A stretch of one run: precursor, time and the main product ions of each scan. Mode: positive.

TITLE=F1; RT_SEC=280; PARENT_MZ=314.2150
peak 314.2113 100
peak 296.1972 9
peak 230.1053 3
peak 224.1073 8
peak 216.1006 11
peak 212.1112 5
peak 210.0891 3
peak 202.0843 4
peak 199.0934 3
peak 198.0902 18
peak 196.0708 4
peak 188.0701 8
peak 186.0756 5
peak 185.0784 10
peak 184.0732 34
peak 183.0651 6
peak 176.0686 8
peak 175.0630 21
peak 174.0555 10
peak 173.0850 5
peak 172.0738 34
peak 162.0550 11
peak 160.0760 17
peak 159.0650 39
peak 158.0583 18
peak 146.0582 8
peak 144.0477 3
peak 130.0702 5

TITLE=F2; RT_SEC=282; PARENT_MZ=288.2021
peak 288.1981 100
peak 286.1813 9
peak 270.1846 2
peak 200.1001 2
peak 188.0714 6
peak 186.0848 9
peak 176.0691 4
peak 175.0631 24
peak 173.0805 2
peak 172.0757 11
peak 162.0541 10
peak 160.0712 4
peak 159.0680 38
peak 158.0594 5
peak 147.0676 4
peak 146.0596 3

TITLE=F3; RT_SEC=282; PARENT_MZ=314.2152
peak 314.2106 100
peak 312.2058 4
peak 297.2045 4
peak 296.2022 9
peak 224.1017 7
peak 217.1027 3
peak 216.1020 4
peak 212.1091 5
peak 202.0864 7
peak 200.1001 5
peak 199.0964 8
peak 198.0907 13
peak 197.0781 3
peak 188.0708 16
peak 186.0605 4
peak 185.0777 4
peak 184.0751 25
peak 176.0702 8
peak 175.0620 23
peak 174.0567 15
peak 173.0819 7
peak 172.0760 36
peak 162.0530 7
peak 160.0753 13
peak 159.0677 39
peak 158.0630 9
peak 146.0588 14
peak 130.0654 4

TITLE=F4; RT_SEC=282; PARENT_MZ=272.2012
peak 272.1991 100
peak 270.1838 20
peak 230.1045 1
peak 214.1289 1
peak 213.1041 1
peak 202.0652 1
peak 201.1072 2
peak 198.0843 2
peak 188.0707 5
peak 187.0587 1
peak 186.0515 9
peak 185.0851 14
peak 184.0753 23
peak 180.8119 1
peak 177.0689 1
peak 175.0626 10
peak 174.0581 2
peak 173.0804 5
peak 172.0719 15
peak 168.0781 4
peak 164.0522 1
peak 160.0669 1
peak 159.0668 21
peak 158.0585 1
peak 156.0456 1
peak 147.0743 2
peak 146.0516 2
peak 130.0681 1

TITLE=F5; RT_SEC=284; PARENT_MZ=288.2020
peak 288.1987 100
peak 286.1834 10
peak 270.1846 2
peak 214.1223 2
peak 188.0711 5
peak 186.0815 7
peak 176.0675 3
peak 175.0634 21
peak 173.0806 2
peak 172.0755 10
peak 162.0550 8
peak 160.0710 4
peak 159.0686 36
peak 158.0604 4
peak 147.0673 4
peak 146.0591 3

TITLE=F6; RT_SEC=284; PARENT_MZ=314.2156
peak 314.2119 100
peak 312.1965 6
peak 296.1995 8
peak 226.1238 3
peak 216.1033 10
peak 212.1051 5
peak 202.0857 5
peak 200.1012 4
peak 198.0907 12
peak 197.0803 4
peak 196.0771 8
peak 189.0785 3
peak 188.0681 18
peak 186.0908 5
peak 184.0747 14
peak 183.0706 3
peak 176.0683 6
peak 175.0617 18
peak 174.0585 7
peak 173.0793 4
peak 172.0744 42
peak 162.0547 9
peak 160.0749 6
peak 159.0679 42
peak 158.0594 12
peak 146.0612 8
peak 145.0519 4
peak 130.0665 3

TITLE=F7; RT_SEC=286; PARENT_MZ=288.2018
peak 288.1982 100
peak 286.1819 11
peak 270.1835 2
peak 200.1014 2
peak 189.0768 2
peak 188.0708 7
peak 186.0732 3
peak 176.0669 5
peak 175.0632 28
peak 173.0792 2
peak 172.0756 9
peak 162.0549 7
peak 160.0720 3
peak 159.0686 36
peak 158.0608 3
peak 147.0667 3
peak 146.0596 4
peak 144.0436 1

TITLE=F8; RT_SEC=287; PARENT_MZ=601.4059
peak 316.2110 6
peak 315.2158 19
peak 314.2112 100
peak 313.1943 5
peak 312.1986 8
peak 298.2116 4
peak 289.1979 13
peak 288.1977 40
peak 286.1899 4
peak 172.0752 4
peak 159.0723 4

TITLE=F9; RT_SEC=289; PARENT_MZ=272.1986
peak 272.1993 100
peak 270.1844 52
peak 242.1508 5
peak 240.1316 3
peak 191.0580 3
peak 188.0700 7
peak 186.0779 12
peak 185.0807 14
peak 184.0758 19
peak 176.0610 4
peak 175.0629 24
peak 174.0623 3
peak 173.0853 4
peak 172.0755 12
peak 170.0493 4
peak 168.0768 5
peak 160.0762 5
peak 159.0709 15
peak 154.1564 4
peak 154.0693 5
peak 148.0687 3
peak 146.0821 4

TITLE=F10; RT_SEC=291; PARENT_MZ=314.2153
peak 314.2112 100
peak 312.2057 7
peak 297.2038 2
peak 296.1994 5
peak 284.2039 2
peak 224.1035 2
peak 216.1029 6
peak 214.1110 3
peak 212.1016 3
peak 210.0864 3
peak 202.0882 5
peak 198.0930 6
peak 196.0735 6
peak 189.0742 4
peak 188.0699 12
peak 185.0813 11
peak 184.0752 27
peak 183.0666 5
peak 176.0676 7
peak 175.0611 31
peak 174.0528 9
peak 173.0818 7
peak 172.0734 25
peak 162.0527 9
peak 160.0731 9
peak 159.0676 35
peak 158.0600 9
peak 146.0584 8

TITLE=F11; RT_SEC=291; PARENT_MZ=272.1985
peak 272.1981 100
peak 270.1828 30
peak 228.1745 5
peak 227.0398 4
peak 216.1012 7
peak 188.0656 10
peak 186.0549 18
peak 185.0858 18
peak 184.0744 28
peak 183.0642 6
peak 176.0693 7
peak 175.0639 17
peak 174.0524 5
peak 173.0796 5
peak 172.0715 14
peak 167.0618 6
peak 161.0776 5
peak 160.0761 4
peak 159.0669 39
peak 154.0692 8
peak 142.0579 6
peak 131.0526 7

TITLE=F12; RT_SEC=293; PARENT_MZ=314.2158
peak 314.2111 100
peak 312.2148 6
peak 296.2049 5
peak 216.0999 7
peak 214.1125 2
peak 212.1040 6
peak 210.0905 6
peak 202.0849 5
peak 199.0982 3
peak 198.0907 9
peak 196.0755 8
peak 189.0778 2
peak 188.0694 20
peak 186.0816 3
peak 185.0809 10
peak 184.0739 29
peak 183.0672 3
peak 176.0661 10
peak 175.0618 31
peak 174.0528 10
peak 173.0794 3
peak 172.0755 29
peak 162.0548 7
peak 160.0737 8
peak 159.0666 30
peak 158.0618 11
peak 147.0644 2
peak 146.0591 14

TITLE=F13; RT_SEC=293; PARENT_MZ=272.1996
peak 272.2010 100
peak 270.1836 79
peak 204.1010 8
peak 202.0907 9
peak 201.0727 18
peak 200.0689 14
peak 198.0903 7
peak 189.0759 9
peak 188.0679 17
peak 187.0527 11
peak 186.0540 43
peak 185.0829 39
peak 184.0771 34
peak 176.0693 9
peak 175.0590 36
peak 172.0711 20
peak 169.0863 9
peak 168.0601 11
peak 159.0668 72
peak 147.0697 11
peak 116.0602 6

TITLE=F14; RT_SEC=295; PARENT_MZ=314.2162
peak 314.2115 100
peak 312.2260 8
peak 296.2019 11
peak 230.1162 4
peak 216.1020 5
peak 210.0919 3
peak 202.0867 6
peak 200.0993 3
peak 199.0960 4
peak 198.0898 11
peak 197.0830 3
peak 196.0777 4
peak 188.0701 12
peak 186.0851 5
peak 185.0810 5
peak 184.0741 16
peak 183.0688 4
peak 176.0678 10
peak 175.0610 22
peak 174.0537 5
peak 173.0800 8
peak 172.0752 28
peak 162.0537 11
peak 160.0731 9
peak 159.0680 35
peak 158.0611 7
peak 147.0649 3
peak 146.0613 6

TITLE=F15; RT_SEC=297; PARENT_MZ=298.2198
peak 298.2166 100
peak 296.2016 4
peak 211.0981 3
peak 210.0882 4
peak 198.0882 6
peak 197.0770 3
peak 188.0657 2
peak 186.0910 10
peak 185.0827 9
peak 184.0753 38
peak 177.0373 2
peak 173.0849 4
peak 172.0760 32
peak 168.0770 4
peak 160.0739 9
peak 159.0674 41

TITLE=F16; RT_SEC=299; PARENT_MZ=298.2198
peak 298.2177 100
peak 296.1950 7
peak 199.0934 3
peak 198.0925 4
peak 188.0720 2
peak 186.0888 8
peak 185.0823 20
peak 184.0760 35
peak 175.0594 4
peak 174.0605 2
peak 173.0815 5
peak 172.0757 24
peak 170.0591 2
peak 169.0783 2
peak 168.0789 8
peak 160.0721 4
peak 159.0678 32
peak 158.0586 3
peak 146.0571 2
peak 145.0538 2

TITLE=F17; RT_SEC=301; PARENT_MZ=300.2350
peak 300.2321 100
peak 298.2171 58
peak 198.0912 3
peak 186.0888 7
peak 185.0811 13
peak 184.0740 22
peak 173.0827 4
peak 172.0755 20
peak 159.0678 30

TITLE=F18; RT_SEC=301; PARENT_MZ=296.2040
peak 296.2013 14
peak 211.0933 5
peak 210.0861 7
peak 198.0860 7
peak 186.0880 21
peak 185.0804 59
peak 184.0754 100
peak 173.0824 9
peak 172.0741 34
peak 168.0770 13
peak 159.0678 33

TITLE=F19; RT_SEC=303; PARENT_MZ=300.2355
peak 300.2315 100
peak 298.2165 58
peak 198.0912 2
peak 186.0886 6
peak 185.0815 10
peak 184.0741 24
peak 173.0788 4
peak 172.0755 17
peak 168.0792 3
peak 160.0720 5
peak 159.0673 24

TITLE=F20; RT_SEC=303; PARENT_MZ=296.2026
peak 296.1990 11
peak 212.0980 6
peak 211.1017 10
peak 210.0879 16
peak 198.0894 26
peak 196.0706 7
peak 186.0912 13
peak 185.0832 60
peak 184.0756 100
peak 183.0647 6
peak 173.0828 10
peak 172.0746 46
peak 168.0811 10
peak 160.0711 8
peak 159.0687 76
peak 158.0613 4

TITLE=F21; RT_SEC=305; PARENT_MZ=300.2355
peak 300.2318 100
peak 298.2159 48
peak 198.0897 2
peak 186.0885 4
peak 185.0820 11
peak 184.0748 17
peak 173.0814 4
peak 172.0744 13
peak 168.0799 2
peak 160.0719 3
peak 159.0673 19

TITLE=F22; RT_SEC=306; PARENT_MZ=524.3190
peak 409.1827 5
peak 388.7376 5
peak 382.2727 7
peak 381.2612 100
peak 379.2475 9
peak 357.1870 69
peak 331.1373 5
peak 329.1628 4
peak 271.1708 5
peak 229.1484 8
peak 212.1222 6
peak 211.1307 69
peak 188.1093 5
peak 187.0583 14
peak 171.1450 4
peak 169.0395 5
peak 158.9895 6
peak 154.1287 5
peak 132.0974 5
peak 120.0352 5
peak 111.0415 6

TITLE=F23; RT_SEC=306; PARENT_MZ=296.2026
peak 296.2002 10
peak 211.0991 9
peak 210.0925 9
peak 199.0967 4
peak 198.0904 6
peak 186.0875 13
peak 185.0829 54
peak 184.0744 100
peak 182.0999 6
peak 173.0799 12
peak 172.0742 29
peak 168.0845 9
peak 159.0669 30

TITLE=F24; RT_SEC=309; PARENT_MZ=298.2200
peak 298.2171 100
peak 199.0931 2
peak 198.0901 4
peak 186.0874 7
peak 185.0827 21
peak 184.0740 37
peak 173.0812 3
peak 172.0739 14
peak 168.0803 5
peak 160.0723 2
peak 159.0681 19

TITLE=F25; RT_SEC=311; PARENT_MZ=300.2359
peak 300.2325 100
peak 298.2170 49
peak 198.0891 2
peak 186.0896 5
peak 185.0818 13
peak 184.0754 34
peak 173.0806 4
peak 172.0750 20
peak 168.0807 3
peak 160.0712 2
peak 159.0669 24

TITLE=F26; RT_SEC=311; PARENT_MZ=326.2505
peak 326.2482 100
peak 324.2310 45
peak 256.1749 3
peak 224.1120 5
peak 215.9159 2
peak 200.0903 3
peak 199.0956 6
peak 198.0935 15
peak 190.0312 3
peak 186.0904 6
peak 185.0786 10
peak 184.0742 20
peak 183.0762 4
peak 175.0703 2
peak 173.0819 7
peak 172.0735 45
peak 168.0742 3
peak 161.0736 2
peak 160.0742 10
peak 159.0687 23
peak 110.1099 2

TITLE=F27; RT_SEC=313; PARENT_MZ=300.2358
peak 300.2324 100
peak 298.2173 31
peak 198.0875 2
peak 186.0889 4
peak 185.0818 9
peak 184.0755 17
peak 173.0779 3
peak 172.0752 20
peak 168.0791 2
peak 160.0721 3
peak 159.0670 25

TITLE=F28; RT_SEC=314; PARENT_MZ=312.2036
peak 312.2034 22
peak 296.2065 18
peak 263.1181 8
peak 254.1490 11
peak 245.1095 9
peak 240.1380 8
peak 226.1229 19
peak 212.1078 37
peak 202.0798 15
peak 200.0739 10
peak 199.0947 12
peak 198.0906 100
peak 196.0685 12
peak 189.0783 16
peak 188.0715 59
peak 186.0570 37
peak 185.0813 24
peak 184.0765 38
peak 183.0658 35
peak 176.0704 20
peak 175.0614 63
peak 174.0527 36
peak 172.0781 22
peak 162.0538 35
peak 160.0679 10
peak 159.0670 18
peak 147.0684 12
peak 146.0612 62

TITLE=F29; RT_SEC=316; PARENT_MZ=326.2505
peak 326.2476 100
peak 324.2320 41
peak 298.2449 2
peak 240.1310 2
peak 224.1009 4
peak 214.1248 3
peak 211.0932 2
peak 200.1010 3
peak 199.0980 9
peak 198.0921 13
peak 190.0354 4
peak 188.0751 6
peak 186.0827 6
peak 185.0844 3
peak 184.0760 21
peak 183.0705 2
peak 173.0815 6
peak 172.0753 52
peak 160.0743 7
peak 159.0670 22
peak 158.0668 3
peak 146.0355 7
peak 94.0680 2

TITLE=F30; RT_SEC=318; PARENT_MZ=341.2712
peak 324.2287 30
peak 282.2827 21
peak 242.1214 19
peak 230.1048 17
peak 228.1269 18
peak 224.1137 18
peak 212.1069 21
peak 210.0936 17
peak 199.0935 34
peak 198.0879 68
peak 188.0745 21
peak 186.0557 19
peak 185.0834 24
peak 184.0768 32
peak 183.0647 28
peak 182.0570 24
peak 175.0612 38
peak 172.0768 53
peak 171.0734 20
peak 166.0011 19
peak 160.0667 40
peak 159.0683 100
peak 158.0587 18
peak 146.0564 32
peak 95.0472 19
peak 93.0692 23
peak 83.0900 21
peak 81.0691 22

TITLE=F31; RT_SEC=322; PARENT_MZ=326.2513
peak 326.2473 100
peak 324.2317 38
peak 310.2197 2
peak 225.1149 2
peak 212.1063 3
peak 210.0887 4
peak 200.1032 4
peak 199.0992 4
peak 198.0911 21
peak 190.0333 2
peak 186.0858 4
peak 185.0800 5
peak 184.0743 13
peak 183.0675 5
peak 173.0810 7
peak 172.0759 37
peak 160.0729 8
peak 159.0667 12

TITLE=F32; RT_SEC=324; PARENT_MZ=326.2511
peak 326.2495 100
peak 324.2325 28
peak 212.1084 3
peak 210.0956 2
peak 200.1034 3
peak 199.0974 6
peak 198.0900 9
peak 190.0270 2
peak 186.0886 2
peak 185.0800 6
peak 184.0741 13
peak 173.0784 7
peak 172.0755 33
peak 160.0799 2
peak 159.0672 12

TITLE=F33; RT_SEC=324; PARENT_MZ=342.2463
peak 342.2433 100
peak 340.2209 43
peak 324.2290 11
peak 322.2158 7
peak 266.1516 4
peak 245.1258 4
peak 244.1293 9
peak 239.1315 5
peak 211.1084 4
peak 210.0817 5
peak 200.0939 8
peak 198.0934 13
peak 196.0733 12
peak 188.0772 14
peak 187.0697 6
peak 186.0910 16
peak 184.0759 15
peak 183.0655 7
peak 175.0668 7
peak 172.0734 36
peak 162.0550 9
peak 160.0739 11
peak 159.0689 37
peak 158.0613 13
peak 146.0591 5
peak 145.0518 5
peak 132.0462 8
peak 105.0269 5

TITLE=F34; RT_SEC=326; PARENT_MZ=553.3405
peak 553.3370 100
peak 550.6617 6
peak 508.3174 7
peak 489.8069 8
peak 409.2965 26
peak 408.2740 18
peak 407.2752 85
peak 383.2002 11
peak 372.3637 6
peak 365.3249 6
peak 363.2689 7
peak 357.1917 71
peak 316.2539 7
peak 286.1733 7
peak 255.2482 7
peak 253.1243 7
peak 244.1264 8
peak 239.1654 8
peak 229.1297 7
peak 212.1475 7
peak 211.1317 47
peak 198.1361 8
peak 195.0617 9
peak 191.8789 8
peak 187.0556 21
peak 181.1590 9
peak 153.1298 9
peak 86.0972 9

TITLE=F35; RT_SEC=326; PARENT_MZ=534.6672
peak 531.3503 11
peak 464.2494 7
peak 371.2944 7
peak 205.0774 7
peak 199.1692 11
peak 182.1520 11
peak 181.1649 25
peak 179.1476 30
peak 171.1410 54
peak 164.1588 10
peak 163.1504 19
peak 161.1298 28
peak 155.1432 7
peak 153.1279 100
peak 144.0865 8
peak 141.0954 6
peak 137.1337 16
peak 136.1228 15
peak 135.1160 17
peak 125.1018 10
peak 122.1114 7
peak 119.0877 9
peak 112.1190 7
peak 111.1122 12
peak 107.0835 20
peak 96.0879 9
peak 83.0495 9
peak 81.0750 7

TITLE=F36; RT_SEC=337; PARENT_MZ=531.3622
peak 528.3410 7
peak 511.3043 8
peak 510.3115 10
peak 261.1674 7
peak 199.1704 32
peak 197.1532 11
peak 182.1601 8
peak 181.1592 54
peak 179.1391 22
peak 171.1389 63
peak 163.1470 34
peak 162.1360 10
peak 161.1327 32
peak 155.1690 10
peak 153.1259 100
peak 144.1167 10
peak 139.1055 8
peak 135.1174 47
peak 122.8517 9
peak 120.0910 9
peak 111.0851 13
peak 109.0624 8
peak 107.0853 17
peak 97.0721 9
peak 93.0707 16
peak 91.0511 8
peak 79.0560 6
peak 69.0684 9

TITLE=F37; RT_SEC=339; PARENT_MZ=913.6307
peak 557.3424 4
peak 556.3558 25
peak 555.3514 100
peak 553.3351 20
peak 409.2893 14
peak 358.1888 4
peak 357.1919 9
peak 211.1291 10

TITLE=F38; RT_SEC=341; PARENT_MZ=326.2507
peak 326.2496 100
peak 307.2055 7
peak 286.1945 5
peak 282.1972 7
peak 252.1007 6
peak 198.0819 7
peak 190.0290 11
peak 186.8877 9
peak 186.0890 7
peak 185.0842 22
peak 184.0729 44
peak 180.0502 6
peak 175.0648 9
peak 174.0458 7
peak 173.0802 22
peak 172.0656 12
peak 168.0854 9
peak 160.0767 9
peak 159.0658 22
peak 146.0208 10
peak 137.0066 8
peak 132.0829 11
peak 130.0689 9

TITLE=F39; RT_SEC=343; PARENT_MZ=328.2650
peak 328.2623 100
peak 326.2488 36
peak 294.1530 3
peak 273.1418 3
peak 263.1182 2
peak 247.8680 3
peak 241.0911 2
peak 228.1078 2
peak 203.0920 3
peak 198.0999 2
peak 190.0377 4
peak 186.0869 4
peak 185.0820 10
peak 184.0757 17
peak 175.0608 4
peak 173.0798 9
peak 172.0758 21
peak 171.9583 3
peak 168.0771 4
peak 160.0765 3
peak 159.0711 11
peak 157.0827 2
peak 147.0624 2
peak 130.0689 2

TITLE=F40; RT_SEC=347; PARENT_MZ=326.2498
peak 326.2466 100
peak 308.2454 4
peak 217.0398 4
peak 214.1199 5
peak 191.0320 6
peak 190.0339 5
peak 188.0770 3
peak 186.0835 9
peak 185.0883 6
peak 184.0733 31
peak 180.0502 5
peak 178.0374 6
peak 176.0698 5
peak 173.0835 13
peak 172.0707 20
peak 160.0765 13
peak 159.0689 22
peak 147.0315 6
peak 146.0300 15
peak 131.0521 4
peak 128.0487 4
peak 120.0423 5

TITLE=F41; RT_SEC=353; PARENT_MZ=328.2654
peak 328.2632 100
peak 326.3529 5
peak 326.2432 22
peak 269.2327 3
peak 260.9307 4
peak 241.1404 5
peak 201.1255 4
peak 190.0288 7
peak 186.0955 3
peak 185.0882 4
peak 184.0750 8
peak 183.0732 3
peak 181.0436 3
peak 174.0709 3
peak 173.0884 9
peak 172.0738 13
peak 160.0764 5
peak 159.0654 21
peak 154.0537 4
peak 147.0314 4
peak 146.0207 4
peak 103.0765 3
peak 96.9455 4
peak 95.0161 4

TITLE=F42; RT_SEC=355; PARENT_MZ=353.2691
peak 350.3250 52
peak 349.2045 39
peak 311.2961 37
peak 242.1407 43
peak 219.1667 28
peak 199.0965 46
peak 186.0948 69
peak 173.0836 42
peak 172.0762 100
peak 161.1343 46
peak 159.0723 78

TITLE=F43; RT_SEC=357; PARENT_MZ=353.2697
peak 353.2657 24
peak 336.3300 24
peak 256.2664 22
peak 242.1505 34
peak 214.1192 38
peak 198.0903 35
peak 186.0925 41
peak 184.0745 57
peak 172.0791 100
peak 165.1641 34
peak 159.0701 35

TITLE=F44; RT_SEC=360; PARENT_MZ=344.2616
peak 342.2419 100
peak 326.2550 14
peak 241.1397 12
peak 198.0901 43
peak 188.0651 34
peak 187.0961 17
peak 184.0790 17
peak 182.0994 19
peak 176.0860 12
peak 175.0472 12
peak 172.0743 15
peak 162.0654 11
peak 159.0619 84
peak 158.0582 14
peak 157.1220 12
peak 147.0618 12

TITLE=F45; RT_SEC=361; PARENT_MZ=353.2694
peak 312.2415 23
peak 283.1718 15
peak 229.1338 17
peak 186.0886 39
peak 184.0747 18
peak 173.0821 21
peak 172.0756 100
peak 159.0650 40
peak 157.1462 15
peak 153.0898 20

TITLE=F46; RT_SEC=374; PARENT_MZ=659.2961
peak 659.2890 100
peak 512.3474 5
peak 495.2656 5
peak 392.1380 7
peak 371.2562 4
peak 356.0510 5
peak 340.3048 5
peak 335.3142 4
peak 298.1452 4
peak 221.1244 7

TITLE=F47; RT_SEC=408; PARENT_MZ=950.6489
peak 289.1982 17
peak 288.1952 54
peak 287.1862 16
peak 286.1809 100

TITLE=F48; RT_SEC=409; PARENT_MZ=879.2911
peak 474.1028 8
peak 473.1027 47
peak 472.1108 25
peak 471.1038 100
peak 286.0342 5
peak 172.1151 26
peak 116.0544 14

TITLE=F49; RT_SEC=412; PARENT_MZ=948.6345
peak 289.1993 7
peak 288.1960 46
peak 287.1819 14
peak 286.1806 100

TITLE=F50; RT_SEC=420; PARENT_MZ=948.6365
peak 289.1968 11
peak 288.1949 63
peak 287.1819 19
peak 286.1793 100

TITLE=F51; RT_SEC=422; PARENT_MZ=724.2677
peak 686.4395 39
peak 685.4408 100
peak 685.2346 10
peak 684.2355 6
peak 683.2329 33

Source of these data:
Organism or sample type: Pseudomonas aeruginosa
Mass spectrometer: microTOF LC
Genotype: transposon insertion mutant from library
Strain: PA14
Extract: ethyl acetate/methanol
Project: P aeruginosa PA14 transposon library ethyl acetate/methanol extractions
